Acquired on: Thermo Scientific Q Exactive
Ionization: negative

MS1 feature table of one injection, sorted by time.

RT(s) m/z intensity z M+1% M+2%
1009 689.944 1.7e5 - - -
1010 638.947 4.3e5 - - -
1010 140.009 2.1e5 - - -
1010 263.151 1.5e5 - - -
1010 573.954 2.3e5 - - -
1010 602.948 2.1e5 - - -
1010 92.025 2.0e5 - - -
1010 786.921 1.9e5 - - -
1010 688.944 5.8e5 - - -
1010 591.969 3.8e5 - - -
1010 636.959 3.2e5 - - -
1010 483.965 2.6e5 - - -
1010 729.944 2.6e5 - - -
1010 677.955 2.0e5 - - -
1010 171.102 1.2e5 - - -
1011 225.994 5.2e5 - - -
1011 720.950 2.9e5 - - -
1011 261.979 2.8e5 - - -
1011 365.964 2.7e5 - - -
1011 659.977 2.5e5 - - -
1011 742.957 2.0e5 - - -
1011 713.967 1.9e5 - - -
1011 374.005 1.8e5 - - -
1011 776.009 1.8e5 - - -
1011 674.976 1.1e5 - - -
1011 138.020 3.0e5 - - -
1011 669.967 2.0e5 - - -
1011 868.924 2.0e5 - - -
1011 344.807 1.2e5 - - -
1011 741.979 1.2e5 - - -
1011 94.972 1.1e5 - - -
1011 109.041 7.1e5 - - -
1011 183.013 4.1e5 - - -
1012 557.952 2.8e5 - - -
1012 614.958 2.7e5 - - -
1012 430.983 2.5e5 - - -
1012 422.968 2.4e5 - - -
1012 592.966 2.4e5 - - -
1012 688.972 2.1e5 - - -
1012 698.994 2.0e5 - - -
1012 796.958 1.2e5 - - -
1012 358.953 2.6e5 - - -
1012 542.480 2.3e5 - - -
1012 327.999 2.2e5 - - -
1012 125.993 1.9e5 - - -
1012 402.917 1.2e5 - - -
1012 569.987 1.2e5 - - -
1012 900.929 1.2e5 - - -
1012 475.949 1.2e5 - - -
1012 885.961 2.3e5 - - -
1012 492.006 1.2e5 - - -
1013 758.967 5.5e5 - - -
1013 144.024 5.2e5 - - -
1013 616.495 4.4e5 - - -
1013 471.984 4.1e5 1 27 -
1013 807.953 2.1e5 - - -
1013 811.947 1.2e5 - - -
1013 944.003 1.3e5 - - -
1013 447.966 1.2e5 - - -
1013 602.949 1.2e5 - - -
1013 242.965 1.1e5 - - -
1013 583.480 3.2e5 - - -
1013 763.959 2.8e5 - - -
1013 636.491 2.6e5 - - -
1013 684.951 2.8e5 - - -
1013 248.996 2.7e5 - - -
1013 725.953 2.5e5 - - -
1014 594.961 6.1e5 - - -
1014 755.975 4.2e5 - - -
1014 463.969 4.2e5 - - -
1014 524.966 3.6e5 - - -
1014 480.968 2.9e5 - - -
1014 616.994 2.9e5 - - -
1014 471.956 2.5e5 - - -
1014 876.968 2.4e5 - - -
1014 603.478 2.3e5 - - -
1014 669.977 1.2e5 - - -
1014 459.094 1.2e5 - - -
1014 305.198 8.4e5 - - -
1014 561.975 4.9e5 - - -
1014 390.000 4.1e5 - - -
1014 639.955 3.4e5 - - -
1014 330.989 2.8e5 - - -
1014 862.502 2.5e5 - - -
1014 676.991 1.6e5 - - -
1014 106.041 9.5e5 - - -
1014 541.979 8.8e5 - - -
1014 387.264 3.4e5 - - -
1014 788.488 2.8e5 - - -
1014 583.979 2.6e5 - - -
1014 718.957 2.4e5 - - -
1014 263.148 2.4e5 - - -
1014 735.505 1.3e5 - - -
1015 304.847 5.1e5 - - -
1015 142.075 5.0e5 - - -
1015 636.463 3.8e5 - - -
1015 112.986 2.6e5 - - -
1015 722.460 2.3e5 - - -
1015 644.974 1.4e5 - - -
1015 606.998 4.4e5 - - -
1015 331.000 3.2e5 - - -
1015 706.985 2.6e5 - - -
1015 665.984 2.6e5 - - -
1015 87.045 4.4e5 - - -
1015 803.960 4.2e5 - - -
1015 802.953 4.0e5 - - -
1015 505.472 3.0e5 - - -
1016 404.997 8.8e5 - - -
1016 612.001 4.4e5 - - -
1016 295.089 4.4e5 - - -
1016 653.002 4.2e5 - - -
1016 451.988 4.2e5 - - -
1016 677.959 3.2e5 - - -
1016 710.970 3.0e5 - - -
1016 805.027 2.5e5 - - -
1016 794.965 5.0e5 - - -
1016 512.957 4.8e5 - - -
1016 387.275 4.7e5 - - -
1016 520.973 4.5e5 - - -
1016 140.967 3.4e5 - - -
1016 72.009 3.2e5 - - -
1016 128.005 2.5e5 - - -
1016 140.980 2.4e5 - - -
1016 729.975 2.0e5 - - -
1016 140.910 1.2e5 - - -
1016 696.960 1.2e5 - - -
1016 85.029 1.1e5 - - -
1016 307.997 4.0e5 - - -
1016 647.945 2.3e5 - - -
1017 82.003 7.3e5 - - -
1017 587.474 4.6e5 - - -
1017 837.979 3.9e5 - - -
1017 838.954 3.8e5 - - -
1017 759.467 3.6e5 - - -
1017 410.003 2.6e5 - - -
1017 684.952 2.4e5 - - -
1017 927.966 2.3e5 - - -
1017 737.961 1.3e5 - - -
1017 840.969 3.3e5 - - -
1017 595.462 3.2e5 - - -
1017 624.978 2.5e5 - - -
1017 640.456 2.3e5 - - -
1017 424.982 1.3e5 - - -
1017 863.003 1.2e5 - - -
1017 776.007 4.1e5 - - -
1017 542.967 2.5e5 - - -
1017 635.962 6.7e5 - - -
1017 770.947 4.3e5 - - -
1017 729.944 3.5e5 - - -
1017 674.035 3.1e5 - - -
1017 884.955 3.0e5 - - -
1017 570.959 2.7e5 - - -
1017 554.460 1.4e5 - - -
1017 774.940 1.3e5 - - -
1018 487.002 6.9e5 - - -
1018 142.074 4.9e5 - - -
1018 91.030 3.6e5 - - -
1018 756.540 2.6e5 - - -
1018 644.975 2.2e5 - - -
1018 943.938 1.4e5 - - -
1018 109.041 5.2e5 - - -
1018 113.993 3.2e5 - - -
1018 870.490 2.9e5 - - -
1018 97.027 2.9e5 - - -
1018 792.975 2.6e5 - - -
1018 763.460 2.5e5 - - -
1018 717.965 6.6e5 1 21 -
1018 100.986 3.0e5 - - -
1018 800.467 2.5e5 2 96 -
1018 125.993 1.9e5 - - -
1018 118.041 1.2e5 - - -
1019 576.972 7.5e5 - - -
1019 799.968 5.9e5 - - -
1019 712.962 5.1e5 - - -
1019 471.985 4.8e5 - - -
1019 829.489 3.4e5 - - -
1019 692.972 3.2e5 - - -
1019 283.961 3.1e5 - - -
1019 811.947 3.0e5 - - -
1019 444.990 2.8e5 - - -
1019 759.963 2.8e5 - - -
1019 674.975 2.6e5 - - -
1019 101.011 1.1e5 - - -
1019 504.971 8.9e5 - - -
1019 669.478 8.0e5 - - -
1019 955.986 3.9e5 - - -
1019 522.011 2.6e5 - - -
1019 685.977 2.2e5 - - -
1019 710.970 1.5e5 - - -
1019 509.967 1.4e5 - - -
1019 83.025 8.1e5 - - -
1019 562.971 3.3e5 - - -
1019 323.002 2.7e5 - - -
1019 98.025 2.6e5 - - -
1019 605.017 2.4e5 - - -
1019 262.874 2.3e5 - - -
1020 156.001 3.0e5 - - -
1020 362.987 2.9e5 - - -
1020 459.094 2.3e5 - - -
1020 696.959 1.4e5 - - -
1020 166.993 2.9e5 - - -
1020 899.011 2.5e5 - - -
1020 652.963 2.2e5 - - -
1020 602.976 5.6e5 - - -
1020 550.949 5.1e5 - - -
1020 860.937 4.4e5 - - -
1020 919.980 3.0e5 - - -
1020 677.464 4.3e5 - - -
1020 814.017 4.0e5 - - -
1020 756.951 3.4e5 - - -
1020 494.995 3.0e5 - - -
1020 138.020 3.0e5 - - -
1020 766.952 2.9e5 - - -
1020 646.018 2.7e5 - - -
1020 264.008 1.9e5 - - -
1020 344.810 1.4e5 - - -
1020 882.471 1.2e5 - - -
1020 262.877 1.2e5 - - -
1020 848.958 1.2e5 - - -
1021 650.987 5.3e5 - - -
1021 595.491 4.8e5 - - -
1021 698.998 4.0e5 - - -
1021 632.952 3.7e5 - - -
1021 934.951 3.6e5 - - -
1021 701.990 2.6e5 - - -
1021 469.351 2.4e5 - - -
1021 975.953 1.4e5 - - -
1021 624.973 1.2e5 - - -
1021 721.958 5.4e5 - - -
1021 942.939 4.7e5 - - -
1021 841.470 3.2e5 - - -
1021 770.977 1.3e5 - - -
1021 725.950 2.9e5 - - -
1021 447.967 2.3e5 - - -
1021 555.015 1.4e5 - - -
1021 632.470 1.1e5 - - -
1022 493.491 4.4e5 - - -
1022 665.983 4.2e5 - - -
1022 307.003 3.4e5 - - -
1022 98.025 1.5e5 - - -
1022 932.026 1.4e5 - - -
1022 673.972 4.6e5 - - -
1022 852.949 4.6e5 - - -
1022 718.466 4.1e5 - - -
1022 977.020 3.1e5 - - -
1022 764.026 2.8e5 - - -
1022 694.505 2.8e5 - - -
1022 595.463 1.8e5 - - -
1022 525.998 1.4e5 - - -
1022 488.983 1.4e5 - - -
1022 822.979 7.3e5 - - -
1022 387.275 6.3e5 - - -
1022 412.991 5.1e5 - - -
1022 471.985 5.0e5 - - -
1022 553.959 4.7e5 - - -
1022 735.506 4.4e5 - - -
1022 714.954 4.0e5 - - -
1022 681.960 3.9e5 - - -
1023 463.969 5.6e5 - - -
1023 565.969 4.8e5 - - -
1023 903.505 4.5e5 - - -
1023 255.233 3.8e5 - - -
1023 307.997 3.7e5 - - -
1023 557.953 2.6e5 - - -
1023 763.459 1.2e5 - - -
1023 265.017 6.8e5 - - -
1023 118.970 4.2e5 - - -
1023 451.987 3.6e5 - - -
1023 713.971 3.4e5 - - -
1023 654.003 3.0e5 - - -
1023 542.480 2.7e5 - - -
1023 570.985 2.0e5 - - -
1023 845.463 1.5e5 - - -
1023 812.451 1.4e5 - - -
1023 569.006 5.0e5 - - -
1024 840.969 6.2e5 - - -
1024 171.027 2.8e5 - - -
1024 685.975 2.5e5 - - -
1024 758.966 7.0e5 - - -
1024 386.781 7.0e5 - - -
1024 829.990 2.8e5 - - -
1024 505.471 2.3e5 - - -
1024 624.982 3.2e5 - - -
1024 652.963 2.6e5 - - -
1024 283.961 2.5e5 - - -
1024 122.025 2.5e5 - - -
1024 605.016 2.4e5 - - -
1024 386.787 5.8e5 - - -
1024 129.056 3.5e5 - - -
1024 669.968 3.0e5 - - -
1024 140.009 2.2e5 - - -
1024 280.985 1.5e5 - - -
1025 759.467 4.2e5 - - -
1025 644.974 4.1e5 - - -
1025 511.025 3.2e5 - - -
1025 893.951 3.0e5 - - -
1025 480.967 2.9e5 - - -
1025 833.981 1.5e5 - - -
1025 181.091 1.2e5 - - -
1025 858.508 3.0e5 - - -
1025 633.980 1.5e5 - - -
1025 561.975 4.8e5 - - -
1025 647.971 4.2e5 - - -
1025 829.490 3.5e5 - - -
1025 227.004 1.6e5 - - -
1025 125.993 1.1e5 - - -
1026 653.003 8.6e5 - - -
1026 799.968 7.1e5 - - -
1026 82.003 6.4e5 - - -
1026 471.984 4.2e5 - - -
1026 687.019 3.8e5 - - -
1026 967.965 3.6e5 - - -
1026 143.999 3.5e5 - - -
1026 788.988 3.0e5 - - -
1026 279.990 1.4e5 - - -
1026 570.959 1.3e5 - - -
1026 945.006 1.3e5 - - -
1026 263.151 1.2e5 - - -
1026 695.006 1.1e5 - - -
1026 100.004 1.1e5 - - -
1026 493.492 6.6e5 - - -
1026 962.047 3.5e5 - - -
1026 95.025 2.9e5 - - -
1026 659.978 2.8e5 - - -
1026 101.011 1.3e5 - - -
1026 717.965 7.0e5 - - -
1026 83.025 5.1e5 - - -
1026 521.969 3.6e5 - - -
1026 747.986 3.5e5 - - -
1026 751.977 3.4e5 - - -
1026 524.966 2.7e5 - - -
1026 824.993 1.3e5 - - -
1026 427.964 1.2e5 - - -
1027 840.969 5.6e5 2 62 -
1027 996.989 3.7e5 - - -
1027 224.014 5.2e5 - - -
1027 109.041 4.4e5 - - -
1027 911.492 2.8e5 - - -
1027 886.465 1.5e5 - - -
1027 544.940 1.3e5 - - -
1027 729.975 4.4e5 - - -
1027 632.952 3.4e5 - - -
1027 846.028 2.8e5 - - -
1027 774.975 2.5e5 - - -
1027 878.960 1.3e5 - - -
1027 347.020 7.9e5 - - -
1027 881.971 5.9e5 - - -
1027 469.359 3.8e5 - - -
1027 763.461 3.3e5 - - -
1027 795.973 3.0e5 - - -
1027 915.987 2.8e5 - - -
1027 935.452 1.3e5 - - -
1027 562.475 1.2e5 - - -
1028 651.011 4.3e5 - - -
1028 361.992 4.2e5 - - -
1028 817.509 3.6e5 - - -
1028 377.091 3.4e5 - - -
1028 468.709 2.8e5 - - -
1028 977.021 2.6e5 - - -
1028 430.984 1.6e5 - - -
1028 774.941 1.4e5 - - -
1028 636.993 3.1e5 - - -
1028 777.008 1.6e5 - - -
1028 592.973 1.4e5 - - -
1028 736.006 1.3e5 - - -
1028 747.486 4.9e5 - - -
1028 542.480 3.4e5 - - -
1028 621.998 3.0e5 - - -
1028 756.950 1.9e5 - - -
1028 636.961 1.6e5 - - -
1028 691.187 1.5e5 - - -
1028 201.020 1.5e5 - - -
1028 98.025 1.4e5 - - -
1028 896.019 1.4e5 - - -
1028 116.929 1.3e5 - - -
1029 82.003 7.7e5 - - -
1029 554.014 6.4e5 1 21 -
1029 858.010 5.1e5 - - -
1029 606.970 4.8e5 - - -
1029 534.981 3.9e5 - - -
1029 904.983 3.7e5 - - -
1029 973.026 3.2e5 - - -
1029 759.964 2.7e5 - - -
1029 829.489 4.0e5 - - -
1029 118.970 3.9e5 - - -
1029 845.463 3.6e5 - - -
1029 688.973 3.6e5 - - -
1029 956.988 1.2e5 - - -
1029 83.025 6.2e5 - - -
1029 665.484 5.5e5 - - -
1029 141.967 4.6e5 - - -
1029 899.010 4.5e5 - - -
1029 674.976 3.5e5 - - -
1029 412.967 2.6e5 - - -
1029 330.989 2.4e5 - - -
1030 914.986 6.7e5 - - -
1030 646.018 5.5e5 - - -
1030 183.013 4.9e5 - - -
1030 602.976 4.3e5 - - -
1030 631.970 4.0e5 - - -
